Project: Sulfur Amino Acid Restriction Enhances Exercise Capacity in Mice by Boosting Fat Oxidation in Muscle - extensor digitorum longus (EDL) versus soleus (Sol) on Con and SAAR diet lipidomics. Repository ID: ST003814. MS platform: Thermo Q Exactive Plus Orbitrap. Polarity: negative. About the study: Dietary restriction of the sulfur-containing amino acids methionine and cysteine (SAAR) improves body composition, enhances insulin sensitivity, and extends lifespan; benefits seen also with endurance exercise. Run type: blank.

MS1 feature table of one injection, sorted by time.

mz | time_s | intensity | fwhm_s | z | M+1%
498.171 | 692 | 1.5e4 | 10 | - | -
468.282 | 692 | 1.5e4 | 26 | - | -
273.832 | 692 | 1.4e4 | 16 | - | -
229.072 | 692 | 1.3e4 | 11 | - | -
679.633 | 693 | 2.2e4 | 10 | - | -
697.490 | 693 | 2.1e4 | 10 | - | -
323.189 | 693 | 1.7e4 | 33 | - | -
624.530 | 693 | 1.5e4 | 17 | - | -
259.999 | 693 | 1.4e4 | 19 | - | -
467.411 | 695 | 4.3e4 | 13 | - | -
395.353 | 695 | 2.2e4 | 24 | - | -
248.080 | 695 | 1.9e4 | 43 | - | -
469.854 | 695 | 1.7e4 | 36 | - | -
286.036 | 695 | 1.5e4 | 16 | - | -
532.140 | 695 | 1.3e4 | 9 | - | -
277.217 | 696 | 1.6e4 | 30 | - | -
701.611 | 696 | 1.6e4 | 14 | - | -
371.171 | 696 | 1.5e4 | 20 | - | -
835.507 | 696 | 1.4e4 | 22 | - | -
593.515 | 698 | 4.8e4 | 27 | 1 | 40
569.407 | 698 | 3.5e4 | 11 | - | -
383.353 | 698 | 2.7e4 | 26 | - | -
295.155 | 698 | 2.1e4 | 44 | - | -
403.197 | 698 | 1.8e4 | 26 | - | -
493.372 | 698 | 1.7e4 | 20 | - | -
579.500 | 698 | 1.5e4 | 11 | - | -
623.526 | 699 | 4.3e4 | 21 | - | -
550.159 | 699 | 2.2e4 | 47 | - | -
255.692 | 699 | 1.8e4 | 13 | - | -
285.171 | 699 | 1.7e4 | 21 | - | -
396.147 | 699 | 1.7e4 | 39 | - | -
656.512 | 699 | 1.5e4 | 9 | - | -
267.124 | 699 | 1.5e4 | 26 | - | -
233.861 | 699 | 1.4e4 | 16 | - | -
275.150 | 701 | 1.4e4 | 7 | - | -
293.140 | 701 | 1.4e4 | 23 | - | -
339.291 | 701 | 1.4e4 | 10 | - | -
381.231 | 702 | 1.6e4 | 23 | - | -
983.034 | 704 | 2.6e4 | 9 | - | -
686.569 | 704 | 1.8e4 | 14 | - | -
